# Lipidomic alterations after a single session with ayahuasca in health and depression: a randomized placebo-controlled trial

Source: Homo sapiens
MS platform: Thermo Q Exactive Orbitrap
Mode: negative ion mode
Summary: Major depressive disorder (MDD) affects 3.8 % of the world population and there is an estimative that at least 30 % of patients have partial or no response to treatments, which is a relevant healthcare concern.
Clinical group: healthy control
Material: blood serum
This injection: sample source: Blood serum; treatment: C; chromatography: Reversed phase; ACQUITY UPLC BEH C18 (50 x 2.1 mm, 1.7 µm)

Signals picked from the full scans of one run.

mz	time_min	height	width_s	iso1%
131.0713	0.19	7.8e4	6	-
147.9464	0.20	9.7e4	33	-
389.1815	0.20	8.5e4	13	-
131.0349	0.21	7.6e4	9	-
214.8327	0.22	1.9e5	32	-
250.9352	0.22	8.5e4	10	-
171.8316	0.24	2.2e5	14	-
286.9250	0.24	1.3e5	18	-
127.8972	0.24	1.3e5	22	-
138.9706	0.24	8.6e4	10	-
331.1760	0.24	6.8e4	7	-
116.9285	0.25	4.3e5	17	-
229.1079	0.25	1.1e5	11	-
312.9065	0.25	1.1e5	9	71
116.9345	0.25	9.5e4	39	-
232.9083	0.25	7.8e4	7	-
209.0163	0.25	7.6e4	6	-
410.8345	0.25	7.4e4	9	-
155.0050	0.25	7.4e4	7	-
134.8946	0.26	4.2e5	10	-
221.8005	0.26	1.6e5	7	-
334.8635	0.26	1.2e5	11	-
286.8986	0.26	1.2e5	11	-
350.8724	0.26	1.1e5	20	-
298.9656	0.26	8.1e4	11	-
364.8767	0.26	8.0e4	6	-
455.9111	0.26	7.8e4	10	-
219.0069	0.26	7.8e4	5	-
208.9448	0.27	2.2e5	8	-
136.8915	0.27	1.6e5	10	-
149.0607	0.27	7.5e4	14	-
377.0035	0.27	7.4e4	23	-
195.9057	0.29	2.7e5	16	-
408.9329	0.29	2.0e5	20	-
413.8238	0.29	9.3e4	27	-
294.8959	0.29	8.4e4	10	-
311.2953	0.29	8.0e4	12	-
192.9112	0.31	9.2e4	17	-
272.8833	0.32	4.5e5	17	-
598.8207	0.32	1.5e5	16	-
632.7713	0.32	8.9e4	23	-
522.8408	0.33	2.7e5	19	-
273.8832	0.33	1.2e5	22	-
388.8792	0.33	1.1e5	14	-
504.8305	0.33	1.1e5	21	-
503.0304	0.33	8.3e4	27	-
187.1339	0.33	7.6e4	29	-
410.8170	0.33	7.0e4	5	-
335.8959	0.35	3.7e5	22	-
406.9360	0.35	3.2e5	20	26
426.8525	0.35	2.9e5	20	40
445.8626	0.35	2.1e5	17	-
551.7685	0.35	1.8e5	16	-
210.9387	0.35	1.6e5	7	-
275.9710	0.35	1.2e5	30	-
218.9632	0.35	8.8e4	32	-
272.8952	0.35	8.0e4	15	-
414.8707	0.36	4.4e5	20	-
203.0924	0.36	8.2e4	5	-
564.9941	0.36	7.6e4	12	-
343.1759	0.36	7.4e4	14	-
329.9582	0.37	1.6e5	15	-
172.9500	0.37	1.1e5	8	-
610.7892	0.37	1.0e5	21	-
523.8402	0.37	9.2e4	17	-
394.9031	0.37	8.4e4	21	-
122.0328	0.37	8.4e4	9	-
358.9515	0.38	2.9e5	19	23
373.8647	0.38	1.5e5	20	-
450.8430	0.38	1.3e5	22	-
350.8605	0.39	1.3e5	16	-
432.9878	0.39	1.2e5	23	-
125.9000	0.41	2.4e5	18	-
510.8095	0.41	2.4e5	22	-
502.8333	0.41	1.7e5	20	-
136.9358	0.41	1.2e5	17	-
568.8280	0.41	1.1e5	15	-
415.8704	0.41	1.1e5	18	-
276.9684	0.41	1.0e5	33	-
251.1481	0.41	8.9e4	58	-
316.8858	0.41	7.9e4	17	-
353.8563	0.41	7.6e4	24	-
172.8970	0.41	7.0e4	21	-
415.2336	0.41	6.8e4	15	-
434.8610	0.42	4.6e5	26	-
490.8511	0.42	2.7e5	15	-
572.8050	0.42	2.1e5	30	39
413.8732	0.42	1.9e5	14	-
629.7455	0.42	1.7e5	20	-
394.8631	0.42	1.3e5	16	-
172.9500	0.42	1.0e5	16	-
227.1289	0.42	1.0e5	16	-
225.7959	0.42	8.7e4	19	-
175.9541	0.42	6.8e4	24	-
296.9197	0.43	1.0e5	16	-
127.0764	0.43	9.5e4	8	-
436.8580	0.43	9.1e4	28	-
142.0120	0.43	9.0e4	28	-
329.1603	0.43	8.1e4	8	-
172.9638	0.43	7.0e4	21	-
509.8119	0.44	2.9e5	20	-
470.8849	0.44	2.3e5	13	-
492.8482	0.44	1.3e5	18	-
548.8625	0.44	9.1e4	12	-
240.0589	0.44	7.8e4	24	-
364.9855	0.44	7.0e4	4	-
236.9531	0.45	3.1e5	25	-
435.8607	0.45	1.4e5	30	-
452.8730	0.45	1.1e5	19	-
690.7110	0.45	7.7e4	9	-
414.8212	0.45	7.5e4	12	-
472.8421	0.45	7.1e4	10	-
393.9039	0.47	4.1e5	16	-
688.7126	0.47	1.7e5	19	-
203.0232	0.47	8.8e4	3	-
600.8179	0.47	7.7e4	15	-
294.8958	0.47	7.0e4	9	-
470.8278	0.48	9.9e4	21	-
431.9904	0.48	8.9e4	6	-
491.8505	0.48	7.7e4	11	-
259.0824	0.48	7.5e4	8	-
489.2476	0.48	7.3e4	16	-
230.9345	0.49	1.4e5	13	-
766.6898	0.49	1.2e5	14	-
378.9405	0.49	9.8e4	16	-
118.0411	0.49	7.5e4	30	-
451.8749	0.50	2.5e5	12	-
237.9502	0.50	2.2e5	24	-
471.8820	0.50	1.6e5	12	-
356.9767	0.50	1.2e5	16	-
550.8595	0.50	1.2e5	25	-
529.8518	0.50	1.1e5	11	-
574.8033	0.50	8.1e4	17	-
145.0869	0.50	7.3e4	16	-
547.8625	0.52	2.5e5	10	-
188.8974	0.52	2.2e5	17	-
190.8945	0.52	1.4e5	19	-
316.9253	0.52	1.1e5	18	-
689.7126	0.52	9.7e4	16	-
298.9660	0.52	8.5e4	17	-
331.9555	0.52	7.2e4	6	-
628.7462	0.53	3.3e5	18	-
375.8938	0.53	2.2e5	21	-
433.9550	0.53	2.0e5	18	-
376.9440	0.53	1.6e5	20	-
630.7433	0.53	1.4e5	22	-
654.8079	0.53	8.2e4	19	-
453.8720	0.53	7.0e4	14	-
125.9001	0.54	1.6e5	5	-
172.9656	0.54	1.1e5	21	-
237.9575	0.54	7.5e4	17	-
401.2179	0.54	7.2e4	14	-
331.1760	0.54	6.9e4	10	-
131.0349	0.54	6.8e4	7	-
385.9703	0.55	1.9e5	16	-
494.8279	0.55	1.6e5	24	-
625.8397	0.55	1.1e5	9	-
382.0293	0.56	1.0e5	15	-
546.2588	0.58	1.8e5	15	42
287.0444	0.58	1.0e5	14	-
225.1132	0.58	8.0e4	14	-
381.0324	0.59	1.7e5	15	-
458.0100	0.59	1.4e5	14	-
141.0109	0.59	1.1e5	10	-
357.9744	0.59	9.7e4	12	-
113.0608	0.59	7.6e4	14	-
278.0005	0.60	3.9e5	18	-
512.8383	0.60	1.5e5	26	28
390.3121	0.61	8.9e4	22	-
307.9930	0.63	3.3e5	16	-
130.9921	0.63	2.3e5	12	-
125.8999	0.64	1.7e5	6	-
332.8838	0.64	9.9e4	23	-
474.8535	0.65	1.3e5	22	-
183.0047	0.65	6.9e4	9	-
452.0720	0.66	1.0e5	14	-
209.9689	0.67	3.9e5	12	-
224.0618	0.67	1.8e5	5	-
255.9605	0.67	1.2e5	15	-
617.7369	0.67	8.5e4	4	-
396.8761	0.67	7.7e4	5	-
219.0071	0.67	7.0e4	8	-
158.9753	0.69	2.1e5	31	-
141.0110	0.69	1.8e5	8	-
336.9095	0.69	1.2e5	7	-
376.8912	0.69	1.1e5	25	-
314.8733	0.69	1.0e5	18	-
396.9305	0.70	2.6e5	10	-
414.8866	0.70	2.2e5	10	-
534.8202	0.70	8.8e4	12	-
147.9629	0.70	8.1e4	8	-
297.0077	0.70	6.9e4	10	-
121.9440	0.71	3.6e5	10	-
276.9428	0.71	1.0e5	11	-
194.9398	0.71	8.7e4	9	-
256.9579	0.71	7.9e4	11	-
444.8632	0.72	3.7e5	2	-
424.8560	0.72	3.5e5	2	-
140.9127	0.72	2.1e5	4	-
368.8825	0.72	2.1e5	6	-
